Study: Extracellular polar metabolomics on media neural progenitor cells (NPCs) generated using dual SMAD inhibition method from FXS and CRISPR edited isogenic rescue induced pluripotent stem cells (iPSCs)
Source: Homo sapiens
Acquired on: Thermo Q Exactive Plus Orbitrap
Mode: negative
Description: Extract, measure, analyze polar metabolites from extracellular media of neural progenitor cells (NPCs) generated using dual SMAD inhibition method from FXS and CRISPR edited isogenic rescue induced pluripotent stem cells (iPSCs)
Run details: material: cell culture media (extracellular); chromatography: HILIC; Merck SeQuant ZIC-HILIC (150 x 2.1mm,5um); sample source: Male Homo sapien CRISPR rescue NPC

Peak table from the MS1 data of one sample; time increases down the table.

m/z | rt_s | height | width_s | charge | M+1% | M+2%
111.044 | 144 | 8.0e4 | 10 | - | - | -
179.034 | 144 | 7.2e4 | 25 | - | - | -
231.974 | 144 | 7.1e4 | 11 | - | - | -
451.329 | 144 | 6.5e4 | 6 | - | - | -
118.898 | 145 | 6.8e5 | 7 | - | - | -
118.897 | 145 | 2.1e5 | 6 | - | - | -
116.900 | 145 | 2.0e5 | 6 | - | - | -
229.156 | 145 | 8.0e4 | 4 | - | - | -
104.024 | 146 | 1.1e5 | 7 | - | - | -
261.134 | 146 | 7.1e4 | 7 | - | - | -
121.051 | 148 | 8.3e5 | 9 | - | - | -
271.923 | 148 | 2.7e5 | 10 | - | - | -
273.919 | 148 | 1.5e5 | 7 | - | - | -
120.942 | 148 | 1.3e5 | 6 | - | - | -
162.959 | 148 | 1.1e5 | 6 | - | - | -
348.778 | 148 | 9.1e4 | 7 | - | - | -
188.093 | 148 | 8.4e4 | 10 | - | - | -
331.943 | 148 | 7.1e4 | 4 | - | - | -
451.921 | 148 | 6.6e4 | 4 | - | - | -
305.127 | 148 | 6.3e4 | 4 | - | - | -
450.917 | 148 | 8.7e4 | 10 | - | - | -
120.905 | 149 | 3.9e5 | 4 | - | - | -
160.889 | 149 | 3.5e5 | 10 | - | - | -
110.898 | 149 | 3.2e5 | 16 | - | - | -
160.902 | 149 | 3.1e5 | 10 | - | - | -
510.669 | 149 | 2.5e5 | 13 | - | - | -
116.913 | 149 | 2.4e5 | 14 | - | - | -
97.180 | 149 | 1.5e5 | 7 | - | - | -
160.961 | 149 | 1.1e5 | 6 | - | - | -
239.078 | 149 | 7.1e4 | 4 | - | - | -
266.104 | 149 | 5.9e4 | 4 | - | - | -
116.912 | 151 | 6.4e5 | 11 | - | - | -
118.909 | 151 | 6.3e5 | 10 | - | - | -
162.886 | 151 | 5.0e5 | 7 | - | - | -
118.894 | 151 | 5.0e5 | 8 | - | - | -
116.896 | 151 | 3.8e5 | 11 | - | - | -
120.895 | 151 | 3.8e5 | 7 | - | - | -
116.915 | 151 | 3.4e5 | 7 | - | - | -
116.918 | 151 | 3.3e5 | 11 | - | - | -
508.672 | 151 | 2.0e5 | 13 | - | - | -
215.984 | 151 | 1.8e5 | 8 | - | - | -
130.086 | 151 | 1.5e5 | 6 | - | - | -
162.826 | 151 | 1.2e5 | 11 | - | - | -
281.160 | 151 | 8.8e4 | 4 | - | - | -
476.812 | 151 | 7.5e4 | 4 | - | - | -
231.100 | 151 | 6.6e4 | 7 | - | - | -
512.666 | 151 | 1.9e5 | 14 | 1 | 18 | 54
108.901 | 152 | 6.6e5 | 14 | - | - | -
330.789 | 152 | 5.6e5 | 8 | - | - | -
99.007 | 152 | 5.2e5 | 13 | - | - | -
108.019 | 152 | 5.0e5 | 4 | - | - | -
196.010 | 152 | 3.0e5 | 8 | - | - | -
220.852 | 152 | 3.0e5 | 16 | - | - | -
218.855 | 152 | 2.3e5 | 13 | - | - | -
414.837 | 152 | 2.2e5 | 20 | - | - | -
172.990 | 152 | 1.4e5 | 6 | - | - | -
260.822 | 152 | 1.1e5 | 11 | - | - | -
532.664 | 152 | 1.0e5 | 16 | - | - | -
506.675 | 152 | 1.0e5 | 10 | - | - | -
220.083 | 152 | 9.1e4 | 4 | - | - | -
285.111 | 152 | 7.7e4 | 4 | - | - | -
336.859 | 154 | 3.6e5 | 21 | - | - | -
120.858 | 154 | 2.3e5 | 11 | - | - | -
96.921 | 154 | 1.9e5 | 13 | - | - | -
534.661 | 154 | 1.0e5 | 16 | - | - | -
296.127 | 154 | 7.9e4 | 4 | - | - | -
404.739 | 154 | 7.3e4 | 16 | - | - | -
120.896 | 155 | 4.0e5 | 8 | - | - | -
334.862 | 155 | 2.7e5 | 22 | - | - | -
162.899 | 155 | 2.5e5 | 20 | - | - | -
325.802 | 155 | 2.2e5 | 11 | - | - | -
239.989 | 155 | 1.1e5 | 10 | - | - | -
225.897 | 155 | 1.1e5 | 7 | - | - | -
224.846 | 155 | 6.8e4 | 4 | - | - | -
346.780 | 155 | 6.7e4 | 17 | - | - | -
314.221 | 155 | 6.4e4 | 11 | - | - | -
262.819 | 155 | 6.1e4 | 16 | - | - | -
78.917 | 156 | 6.2e5 | 6 | - | - | -
118.890 | 156 | 4.8e5 | 13 | - | - | -
116.893 | 156 | 4.8e5 | 11 | - | - | -
118.944 | 156 | 4.0e5 | 10 | - | - | -
156.943 | 156 | 1.7e5 | 13 | - | - | -
95.012 | 156 | 1.4e5 | 10 | - | - | -
338.856 | 156 | 1.2e5 | 21 | - | - | -
383.056 | 156 | 9.4e4 | 8 | - | - | -
530.667 | 156 | 8.4e4 | 16 | - | - | -
416.833 | 156 | 8.3e4 | 18 | - | - | -
415.836 | 156 | 6.0e4 | 4 | - | - | -
116.920 | 158 | 4.6e5 | 4 | - | - | -
118.916 | 158 | 4.6e5 | 13 | - | - | -
174.954 | 158 | 3.9e5 | 46 | - | - | -
237.992 | 158 | 2.9e5 | 10 | 1 | 4 | -
150.001 | 158 | 2.4e5 | 11 | - | - | -
162.853 | 158 | 1.3e5 | 10 | - | - | -
129.037 | 158 | 1.3e5 | 34 | - | - | -
224.013 | 158 | 7.6e4 | 16 | - | - | -
123.044 | 159 | 1.7e5 | 34 | - | - | -
412.840 | 159 | 1.6e5 | 20 | - | - | -
74.990 | 159 | 1.3e5 | 16 | - | - | -
109.028 | 159 | 1.3e5 | 31 | - | - | -
